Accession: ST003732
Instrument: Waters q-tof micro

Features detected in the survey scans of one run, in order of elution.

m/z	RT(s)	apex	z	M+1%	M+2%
745.542	327	1.7e3	-	-	-
720.986	328	5.3e3	-	-	-
84.970	328	1.3e3	-	-	-
90.198	328	1.3e3	-	-	-
90.395	328	1.9e3	-	-	-
740.027	328	1.5e3	-	-	-
84.987	328	1.3e3	-	-	-
759.513	328	3.2e3	1	45	-
90.187	328	2.0e3	-	-	-
90.160	328	1.9e3	-	-	-
818.636	328	1.9e3	1	68	-
84.961	328	1.8e3	-	-	-
90.372	328	1.4e3	-	-	-
90.176	328	1.3e3	-	-	-
89.985	328	1.5e3	-	-	-
785.517	328	1.4e3	-	-	-
90.169	328	1.4e3	-	-	-
746.835	329	2.0e3	-	-	-
752.533	329	1.9e3	2	63	-
800.610	329	4.4e3	-	-	-
716.560	329	5.3e3	1	56	25
784.522	329	5.0e3	1	52	22
537.487	329	1.4e3	-	-	-
299.259	330	1.6e3	-	-	-
838.692	330	1.3e3	-	-	-
804.648	330	3.9e3	-	-	-
808.664	330	3.4e3	-	-	-
791.534	330	2.3e3	-	-	-
531.475	330	2.1e3	-	-	-
805.640	330	1.9e3	-	-	-
771.565	330	1.9e3	-	-	-
810.678	330	1.4e3	-	-	-
313.274	330	4.6e3	1	20	-
851.672	330	3.7e3	1	26	-
791.548	330	3.6e3	-	-	-
563.503	330	3.0e3	1	52	-
796.578	330	2.7e3	-	-	-
864.638	330	2.6e3	1	52	-
339.290	330	2.3e3	-	-	-
626.581	330	1.4e3	-	-	-
598.540	330	4.5e3	1	47	-
624.557	330	4.4e3	1	36	-
794.569	330	3.9e3	1	30	-
757.631	330	2.0e3	-	-	-
838.659	330	1.5e3	-	-	-
800.628	330	7.1e3	-	-	-
603.495	330	4.7e3	1	36	-
325.275	330	3.0e3	1	27	-
826.571	330	2.3e3	1	75	-
738.618	330	1.7e3	1	39	-
850.659	331	7.1e3	1	53	19
778.617	331	7.0e3	1	39	-
629.505	331	2.8e3	1	47	-
878.660	331	1.7e3	-	-	-
801.619	331	1.6e3	-	-	-
341.303	331	1.6e3	-	-	-
576.535	331	1.5e3	-	-	-
809.652	331	5.5e3	1	50	-
687.575	331	4.1e3	-	-	-
836.612	331	3.8e3	1	38	-
619.471	331	2.8e3	-	-	-
686.570	331	5.8e3	-	-	-
809.645	331	5.4e3	1	51	-
707.498	331	3.4e3	-	-	-
734.578	331	2.8e3	1	53	-
879.661	331	1.8e3	-	-	-
630.525	331	1.4e3	-	-	-
820.616	331	7.1e3	-	-	-
691.526	331	4.6e3	1	60	-
846.631	331	4.5e3	1	70	-
387.292	331	4.2e3	-	-	-
808.649	331	4.0e3	-	-	-
758.575	331	2.3e3	-	-	-
645.482	331	1.9e3	-	-	-
797.585	331	1.7e3	-	-	-
649.515	331	1.4e3	-	-	-
792.568	331	1.3e3	-	-	-
805.628	332	5.7e3	-	-	-
783.599	332	4.7e3	-	-	-
708.510	332	3.7e3	-	-	-
870.631	332	2.2e3	1	58	-
548.497	332	1.9e3	-	-	-
860.665	332	1.4e3	-	-	-
838.555	332	1.4e3	-	-	-
844.621	332	4.3e3	1	49	-
811.599	332	4.2e3	-	-	-
639.565	332	2.3e3	-	-	-
824.538	332	1.7e3	-	-	-
834.630	332	1.5e3	-	-	-
627.536	332	1.4e3	-	-	-
869.669	332	1.4e3	-	-	-
667.527	333	9.7e3	1	49	9
835.664	333	5.0e3	-	-	-
361.273	333	3.6e3	1	23	-
853.680	333	2.7e3	-	-	-
389.303	333	2.2e3	-	-	-
718.573	333	1.9e3	-	-	-
818.543	333	1.9e3	1	71	-
392.292	333	1.4e3	-	-	-
551.871	333	1.3e3	2	60	-
512.311	333	1.3e3	-	-	-
831.686	333	8.0e3	1	41	20
683.501	333	7.4e3	1	43	17
688.586	333	5.3e3	1	49	-
645.550	333	4.0e3	1	42	-
690.595	333	2.0e3	-	-	-
810.601	333	7.7e3	-	-	-
693.542	333	4.7e3	1	37	10
783.632	333	4.6e3	-	-	-
888.639	333	4.2e3	-	-	-
826.633	333	3.4e3	-	-	-
853.667	333	2.3e3	-	-	-
708.503	333	2.2e3	-	-	-
889.642	333	4.1e3	1	52	-
876.679	333	2.6e3	1	51	-
671.562	333	1.8e3	-	-	-
877.669	333	1.3e3	-	-	-
709.513	334	3.8e3	1	50	-
623.618	334	2.5e3	-	-	-
790.622	334	2.0e3	-	-	-
624.623	334	1.6e3	-	-	-
770.598	334	3.2e3	-	-	-
930.618	334	2.2e3	1	67	-
551.375	334	2.0e3	1	33	-
839.627	334	1.3e3	-	-	-
837.621	334	5.3e3	-	-	-
878.600	334	4.2e3	1	63	-
587.548	334	2.6e3	-	-	-
784.569	334	2.6e3	-	-	-
839.640	334	2.1e3	-	-	-
603.512	334	2.0e3	-	-	-
894.683	334	1.7e3	-	-	-
914.666	334	1.6e3	-	-	-
841.570	334	1.4e3	-	-	-
892.595	334	2.6e3	-	-	-
794.600	334	9.8e3	1	50	-
768.576	334	9.3e3	-	-	-
769.590	334	3.6e3	-	-	-
786.599	335	4.4e3	-	-	-
568.567	335	8.3e3	1	46	13
854.664	335	6.4e3	-	-	-
798.641	335	5.8e3	-	-	-
657.483	335	4.0e3	1	44	-
814.570	335	2.7e3	1	35	49
876.661	335	2.0e3	-	-	-
938.658	335	2.0e3	1	42	-
942.693	335	1.9e3	1	53	-
837.658	335	1.4e3	-	-	-
754.574	335	1.1e4	1	49	-
916.680	335	8.5e3	1	66	41
590.547	335	4.3e3	1	60	-
636.557	335	3.1e3	1	37	-
811.676	335	2.3e3	-	-	-
606.520	335	2.1e3	1	63	-
603.495	335	1.7e3	-	-	-
771.596	335	1.5e3	-	-	-
641.511	335	3.7e3	1	54	-
825.698	335	3.4e3	-	-	-
684.508	335	2.5e3	-	-	-
338.341	335	2.1e3	-	-	-
785.588	335	1.6e3	-	-	-
637.553	335	1.4e3	-	-	-
855.667	335	3.3e3	1	37	-
847.654	335	2.8e3	-	-	-
815.675	335	2.5e3	-	-	-
645.480	335	1.9e3	-	-	-
787.685	335	1.7e3	-	-	-
860.684	335	1.6e3	1	65	-
790.628	335	1.6e3	-	-	-
785.639	335	1.5e3	-	-	-
722.512	335	1.5e3	-	-	-
657.490	336	4.0e3	1	44	18
629.512	336	2.2e3	-	-	-
888.619	336	1.9e3	-	-	-
645.487	336	1.8e3	-	-	-
919.705	336	1.4e3	-	-	-
826.682	336	6.1e3	1	25	-
735.572	336	2.2e3	-	-	-
693.529	336	2.0e3	-	-	-
791.567	336	1.8e3	-	-	-
665.469	336	1.5e3	-	-	-
758.222	336	2.3e3	1	73	58
677.550	336	1.4e3	-	-	-
892.678	336	7.5e3	-	-	-
814.596	336	2.4e3	-	-	-
721.502	336	2.2e3	-	-	-
872.648	337	4.8e3	1	67	-
778.651	337	1.7e3	-	-	-
651.530	337	6.5e3	-	-	-
864.608	337	5.2e3	1	40	-
795.627	337	4.2e3	-	-	-
820.580	337	1.4e3	1	36	-
915.654	337	1.3e3	-	-	-
651.537	337	6.8e3	1	51	-
893.682	337	4.4e3	-	-	-
846.632	337	9.0e3	1	61	-
667.508	337	6.8e3	1	46	18
813.596	337	4.8e3	-	-	-
628.374	337	2.4e3	1	47	-
830.649	337	2.2e3	-	-	-
863.618	337	1.9e3	-	-	-
768.540	337	1.4e3	-	-	-
629.550	337	9.3e3	1	41	-
387.285	337	1.7e3	-	-	-
812.651	338	5.8e3	-	-	-
387.289	338	1.7e3	-	-	-
833.683	338	1.3e3	-	-	-
806.672	338	5.2e3	-	-	-
890.661	338	2.8e3	1	59	-
1170.919	338	1.3e3	-	-	-
804.584	338	2.2e3	1	63	-
791.576	338	1.8e3	-	-	-
1157.906	338	1.3e3	2	130	-
748.900	338	3.1e3	-	-	-
841.644	338	2.4e3	-	-	-
906.578	338	1.5e3	-	-	-
834.626	338	1.3e3	-	-	-
794.630	338	4.5e3	-	-	-
184.073	338	3.3e3	-	-	-
839.699	338	1.6e3	-	-	-
287.238	338	1.4e3	-	-	-
1157.419	338	1.4e3	2	106	-
784.666	338	1.3e3	-	-	-
794.640	339	5.0e3	1	48	-
1144.403	339	1.9e3	2	120	-
855.581	339	1.7e3	1	55	-
748.868	339	1.6e3	-	-	-
771.099	339	1.6e3	-	-	-
773.607	339	6.0e3	-	-	-
625.514	339	2.5e3	1	33	-
641.491	339	1.9e3	-	-	-
854.556	339	1.5e3	-	-	-
812.592	339	9.1e3	-	-	-
783.616	339	3.3e3	-	-	-
807.674	339	2.7e3	-	-	-
789.608	339	2.2e3	-	-	-
808.590	339	2.1e3	-	-	-
864.629	339	1.9e3	-	-	-
880.677	339	1.4e3	-	-	-
783.593	340	2.7e3	-	-	-
788.675	340	1.6e3	-	-	-
848.644	340	1.3e3	-	-	-
866.660	340	8.7e3	1	56	18
778.651	340	1.5e3	-	-	-
602.553	340	1.4e3	-	-	-
828.585	340	1.8e3	-	-	-
888.640	340	1.7e3	-	-	-
602.545	340	1.6e3	-	-	-
832.683	340	2.6e3	1	48	-
789.624	340	2.4e3	-	-	-
864.597	340	2.7e3	-	-	-
794.604	340	1.7e3	-	-	-
562.548	340	1.6e3	-	-	-
721.502	341	2.2e3	-	-	-
285.241	341	1.3e3	-	-	-
709.516	341	7.3e3	1	48	24
802.569	341	3.3e3	-	-	-
601.516	341	1.6e3	-	-	-
842.570	341	1.6e3	-	-	-
846.619	341	1.5e3	-	-	-
778.573	341	1.3e3	-	-	-
693.543	341	9.2e3	1	47	12
746.595	341	7.2e3	-	-	-
825.644	341	7.1e3	-	-	-
509.494	341	2.7e3	1	33	-
758.591	341	1.9e3	-	-	-
671.556	341	1.8e3	-	-	-
814.638	341	1.6e3	-	-	-
787.664	341	3.5e3	-	-	-
862.666	341	2.9e3	1	62	-
851.678	341	2.7e3	-	-	-
816.637	341	2.7e3	-	-	-
722.515	341	1.6e3	-	-	-
688.587	341	5.9e3	1	58	-
788.612	341	5.0e3	1	41	-
803.572	341	2.0e3	-	-	-
657.580	341	2.0e3	-	-	-
839.611	341	1.6e3	-	-	-
641.581	341	1.4e3	-	-	-
768.586	342	6.4e3	1	45	-
820.584	342	6.0e3	1	42	-
840.649	342	4.4e3	-	-	-
575.500	342	3.7e3	-	-	-
655.528	342	2.0e3	-	-	-
821.610	342	1.7e3	-	-	-
810.626	342	1.3e3	-	-	-
828.683	342	7.6e3	1	50	-
535.508	342	4.4e3	1	34	-
690.597	342	4.0e3	1	29	-
848.652	342	3.5e3	-	-	-
646.556	342	2.5e3	-	-	-
791.565	342	1.9e3	-	-	-
852.671	342	1.5e3	-	-	-
361.276	342	1.4e3	-	-	-
836.550	342	1.4e3	-	-	-
823.639	343	4.1e3	-	-	-
874.638	343	3.6e3	1	57	-
708.509	343	3.0e3	-	-	-
777.648	343	1.6e3	-	-	-
752.557	343	6.2e3	1	49	-
734.571	343	6.0e3	1	55	27
815.681	343	2.0e3	-	-	-
726.533	343	2.0e3	-	-	-
722.509	343	1.6e3	-	-	-
342.305	343	1.3e3	-	-	-
667.606	343	2.8e3	-	-	-
636.503	343	2.1e3	-	-	-
727.542	343	1.5e3	-	-	-
642.593	343	1.4e3	-	-	-
746.582	343	2.8e3	-	-	-
782.613	344	3.3e3	-	-	-
789.625	344	1.5e3	-	-	-
944.732	344	1.4e3	-	-	-
666.603	344	6.3e3	-	-	-
825.669	344	3.6e3	-	-	-
877.682	344	1.4e3	-	-	-
622.549	344	5.2e3	-	-	-
392.291	344	1.5e3	-	-	-
1189.029	344	1.5e3	-	-	-
685.503	344	3.0e3	-	-	-
367.322	344	2.1e3	-	-	-
918.698	344	9.2e3	1	53	-
1160.010	344	5.9e3	1	65	31
783.595	344	2.0e3	-	-	-
876.681	344	1.7e3	-	-	-
768.565	344	1.6e3	-	-	-
770.589	344	1.6e3	-	-	-
635.490	345	9.6e3	1	25	-
569.514	345	7.6e3	1	34	8
850.626	345	2.1e3	-	-	-
914.663	345	2.0e3	-	-	-
850.661	345	5.5e3	-	-	-
803.686	345	3.6e3	-	-	-
758.600	345	3.5e3	-	-	-
854.678	345	1.5e3	-	-	-
665.455	345	1.5e3	-	-	-
383.332	345	1.5e3	-	-	-
341.303	345	9.9e3	-	-	-
609.473	345	3.1e3	-	-	-
849.624	345	2.1e3	-	-	-
623.550	345	1.4e3	-	-	-
311.259	345	6.8e3	1	25	-
852.678	345	3.9e3	-	-	-
605.545	345	3.2e3	1	16	-
788.604	345	1.7e3	-	-	-
747.585	345	1.4e3	-	-	-
770.644	346	1.4e3	-	-	-
686.511	346	1.4e3	1	58	-
646.535	346	1.4e3	-	-	-
756.591	346	1.0e4	1	56	-
972.737	346	7.8e3	1	60	20
634.614	346	3.0e3	1	54	-
708.519	346	1.8e3	-	-	-
920.704	346	1.8e3	-	-	-
561.522	346	1.4e3	1	38	-
799.670	346	7.1e3	-	-	-
746.593	346	1.4e3	-	-	-
669.543	346	4.3e3	1	42	-
825.651	346	3.9e3	-	-	-
656.591	346	2.8e3	-	-	-
662.504	346	1.3e3	-	-	-
848.649	346	7.1e3	1	53	-
906.623	346	5.2e3	1	50	-
855.606	346	3.8e3	1	38	-
994.719	346	2.7e3	1	59	-
784.622	346	1.8e3	-	-	-
778.574	346	1.6e3	-	-	-
854.609	347	7.3e3	1	52	20
787.665	347	4.5e3	-	-	-
874.698	347	3.4e3	1	58	-
900.713	347	2.4e3	1	43	-
891.662	347	2.0e3	-	-	-
575.501	347	1.3e3	-	-	-
762.635	347	7.0e3	1	47	11
932.635	347	2.9e3	1	50	-
754.577	347	2.2e3	-	-	-
880.621	347	4.4e3	1	61	22
365.305	347	2.2e3	-	-	-
890.654	347	2.1e3	-	-	-
754.566	347	1.5e3	1	74	-
706.575	347	8.6e3	1	48	13
664.589	347	4.9e3	1	46	-
758.608	347	1.9e3	-	-	-
897.628	347	1.5e3	-	-	-
426.319	348	3.5e3	2	49	-
833.658	348	2.0e3	-	-	-
426.833	348	1.7e3	-	-	-
972.642	348	1.6e3	-	-	-
814.217	348	1.4e3	3	126	-
814.143	348	8.7e3	-	-	-
629.549	348	2.2e3	-	-	-
184.074	348	1.1e4	1	5	-
853.649	348	5.9e3	-	-	-
833.160	349	2.2e3	-	-	-
971.644	349	2.6e3	-	-	-
426.823	349	2.2e3	2	41	-
897.639	349	1.5e3	-	-	-
947.716	349	1.7e3	1	48	-
919.625	349	1.6e3	-	-	-
946.721	349	3.6e3	1	45	22
